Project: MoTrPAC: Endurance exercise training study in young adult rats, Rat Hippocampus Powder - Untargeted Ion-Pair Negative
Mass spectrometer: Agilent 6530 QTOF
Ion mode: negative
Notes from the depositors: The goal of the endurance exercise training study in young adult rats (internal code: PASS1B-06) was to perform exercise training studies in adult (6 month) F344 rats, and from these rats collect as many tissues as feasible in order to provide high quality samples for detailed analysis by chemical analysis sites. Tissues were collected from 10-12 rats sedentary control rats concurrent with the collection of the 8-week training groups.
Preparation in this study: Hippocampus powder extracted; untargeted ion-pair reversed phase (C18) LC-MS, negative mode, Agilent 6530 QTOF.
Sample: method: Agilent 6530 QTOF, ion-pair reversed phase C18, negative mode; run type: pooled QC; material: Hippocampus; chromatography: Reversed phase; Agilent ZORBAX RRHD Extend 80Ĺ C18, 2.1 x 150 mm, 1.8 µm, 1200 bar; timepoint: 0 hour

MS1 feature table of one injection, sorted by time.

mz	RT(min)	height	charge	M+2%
445.199	13.64	1.9e3	-	-
893.069	13.64	1.9e3	-	-
852.064	13.64	1.8e3	-	-
820.057	13.64	1.7e3	-	-
875.063	13.64	1.7e3	-	-
654.031	13.64	1.6e3	-	-
931.070	13.64	1.3e3	1	-
634.026	13.64	1.3e3	-	-
927.074	13.64	1.2e3	-	-
535.011	13.64	1.1e3	-	-
941.084	13.64	1.1e3	-	-
594.028	13.64	9.9e2	-	-
975.060	13.64	9.3e2	-	-
693.037	13.65	3.1e3	-	-
707.044	13.65	2.7e3	-	-
827.051	13.65	2.7e3	1	100
705.033	13.65	2.6e3	-	-
855.054	13.65	2.6e3	-	-
821.051	13.65	2.5e3	-	-
659.037	13.65	2.4e3	-	-
804.054	13.65	2.3e3	-	-
635.021	13.65	2.2e3	-	-
762.048	13.65	2.2e3	-	-
859.056	13.65	2.2e3	1	-
798.055	13.65	2.2e3	-	-
599.019	13.65	2.2e3	-	-
778.050	13.65	2.1e3	-	-
800.055	13.65	2.1e3	-	-
569.023	13.65	1.9e3	-	-
750.045	13.65	1.8e3	-	-
533.012	13.65	1.8e3	-	-
565.016	13.65	1.4e3	-	-
888.055	13.65	1.4e3	-	-
886.060	13.65	1.3e3	-	-
582.017	13.65	1.0e3	-	-
586.023	13.65	9.4e2	-	-
981.962	13.65	8.4e2	-	-
695.031	13.67	3.0e3	1	-
683.027	13.67	2.8e3	-	-
673.036	13.67	2.7e3	-	-
845.051	13.67	2.5e3	-	-
833.052	13.67	2.4e3	-	-
774.059	13.67	2.4e3	-	-
615.024	13.67	2.4e3	1	-
806.052	13.67	2.3e3	-	-
802.059	13.67	2.0e3	-	-
768.057	13.67	2.0e3	-	-
796.045	13.67	1.8e3	-	-
573.014	13.67	1.7e3	-	-
664.033	13.67	1.7e3	-	-
842.059	13.67	1.6e3	-	-
430.291	13.67	1.6e3	-	-
844.050	13.67	1.6e3	-	-
945.056	13.67	1.4e3	-	-
900.081	13.67	1.2e3	-	-
526.167	13.67	1.1e3	-	-
655.021	13.69	3.2e3	-	-
687.026	13.69	2.9e3	-	-
755.043	13.69	2.9e3	-	-
657.032	13.69	2.7e3	-	-
673.020	13.69	2.6e3	-	-
444.163	13.69	2.2e3	-	-
708.046	13.69	2.2e3	-	-
690.050	13.69	2.1e3	-	-
812.048	13.69	2.1e3	-	-
676.041	13.69	2.1e3	-	-
605.019	13.69	2.1e3	-	-
853.058	13.69	2.1e3	-	-
780.059	13.69	1.9e3	-	-
682.031	13.69	1.9e3	-	-
589.014	13.69	1.7e3	-	-
672.037	13.69	1.5e3	-	-
884.064	13.69	1.4e3	-	-
632.024	13.69	1.3e3	-	-
904.061	13.69	1.3e3	-	-
892.066	13.69	1.3e3	-	-
914.081	13.69	1.1e3	-	-
943.054	13.69	9.9e2	-	-
969.046	13.69	9.3e2	-	-
725.039	13.70	3.3e3	1	-
739.040	13.70	3.3e3	1	-
789.047	13.70	3.2e3	-	-
677.034	13.70	3.0e3	1	-
793.049	13.70	2.8e3	-	-
649.020	13.70	2.8e3	-	-
381.165	13.70	2.7e3	-	-
601.024	13.70	2.6e3	-	-
653.030	13.70	2.5e3	-	-
752.054	13.70	2.2e3	-	-
810.052	13.70	2.2e3	-	-
754.051	13.70	2.0e3	-	-
836.056	13.70	1.9e3	-	-
838.059	13.70	1.9e3	-	-
511.018	13.70	1.8e3	-	-
861.064	13.70	1.8e3	1	108
865.067	13.70	1.7e3	-	-
698.033	13.70	1.6e3	-	-
688.039	13.70	1.6e3	-	-
919.034	13.70	1.5e3	-	-
910.073	13.70	1.4e3	-	-
553.013	13.70	1.3e3	-	-
961.065	13.70	1.2e3	-	-
926.073	13.70	1.1e3	-	-
505.011	13.70	9.6e2	-	-
815.048	13.72	3.3e3	1	-
717.035	13.72	2.8e3	1	-
786.056	13.72	2.5e3	-	-
788.054	13.72	2.2e3	-	-
822.058	13.72	2.2e3	-	-
704.044	13.72	2.1e3	-	-
617.018	13.72	1.9e3	-	-
874.061	13.72	1.7e3	-	-
714.034	13.72	1.7e3	-	-
856.060	13.72	1.6e3	-	-
662.038	13.72	1.4e3	-	-
399.322	13.72	1.4e3	-	-
908.056	13.72	1.3e3	-	-
880.057	13.72	1.3e3	-	-
942.072	13.72	8.4e2	-	-
500.250	13.74	2.0e3	-	-
720.045	13.74	2.0e3	-	-
722.038	13.74	2.0e3	-	-
854.059	13.74	1.8e3	-	-
615.012	13.74	1.7e3	-	-
600.021	13.74	1.3e3	-	-
890.049	13.74	1.2e3	-	-
859.051	13.75	2.2e3	-	-
766.051	13.75	2.2e3	-	-
730.048	13.75	2.1e3	-	-
710.041	13.75	2.1e3	-	-
792.048	13.75	1.9e3	-	-
757.524	13.75	1.8e3	-	-
870.060	13.75	1.5e3	-	-
445.302	13.75	1.3e3	-	-
914.066	13.75	1.3e3	-	-
539.004	13.75	9.0e2	-	-
640.046	13.75	9.0e2	-	-
782.480	13.77	2.6e3	1	-
834.051	13.77	2.5e3	-	-
717.024	13.77	2.4e3	-	-
758.047	13.77	2.3e3	-	-
837.059	13.77	2.2e3	-	-
770.051	13.77	2.2e3	-	-
830.062	13.77	2.1e3	-	-
826.046	13.77	2.0e3	-	-
724.047	13.77	1.9e3	-	-
840.056	13.77	1.7e3	-	-
883.053	13.77	1.6e3	-	-
866.069	13.77	1.5e3	-	-
927.058	13.77	1.4e3	-	-
545.012	13.77	1.3e3	-	-
143.991	13.77	1.3e3	-	-
955.053	13.77	1.2e3	-	-
900.068	13.77	1.2e3	-	-
796.495	13.79	3.4e3	1	-
567.390	13.79	2.8e3	-	-
835.567	13.79	2.7e3	1	-
804.526	13.79	2.5e3	-	-
834.059	13.79	2.2e3	-	-
667.018	13.79	2.1e3	-	-
793.523	13.79	1.8e3	1	-
703.364	13.79	1.8e3	-	-
925.649	13.79	1.7e3	-	-
712.410	13.79	1.6e3	-	-
850.061	13.79	1.6e3	-	-
878.067	13.79	1.4e3	-	-
581.015	13.79	1.3e3	-	-
858.058	13.79	1.3e3	-	-
832.594	13.79	1.3e3	-	-
916.075	13.79	1.1e3	-	-
949.050	13.79	1.1e3	-	-
644.038	13.79	1.1e3	-	-
985.002	13.79	1.1e3	-	-
886.072	13.79	1.1e3	-	-
63.993	13.79	1.1e3	-	-
824.054	13.80	2.0e3	-	-
583.012	13.80	1.6e3	-	-
871.058	13.80	1.5e3	-	-
880.073	13.80	1.5e3	-	-
690.036	13.80	1.5e3	-	-
848.053	13.80	1.3e3	-	-
924.071	13.80	1.3e3	-	-
678.023	13.80	1.3e3	-	-
954.068	13.80	1.3e3	-	-
913.042	13.80	9.9e2	-	-
760.048	13.82	2.1e3	-	-
791.036	13.82	2.1e3	-	-
827.038	13.82	2.0e3	-	-
801.034	13.82	2.0e3	-	-
813.060	13.82	1.7e3	-	-
890.063	13.82	1.3e3	-	-
547.253	13.82	1.2e3	-	-
601.016	13.82	1.2e3	-	-
906.076	13.82	9.4e2	-	-
981.026	13.84	2.6e3	-	-
792.053	13.84	2.3e3	-	-
498.291	13.84	2.1e3	-	-
659.024	13.84	2.0e3	-	-
858.073	13.84	1.4e3	-	-
555.009	13.84	1.4e3	-	-
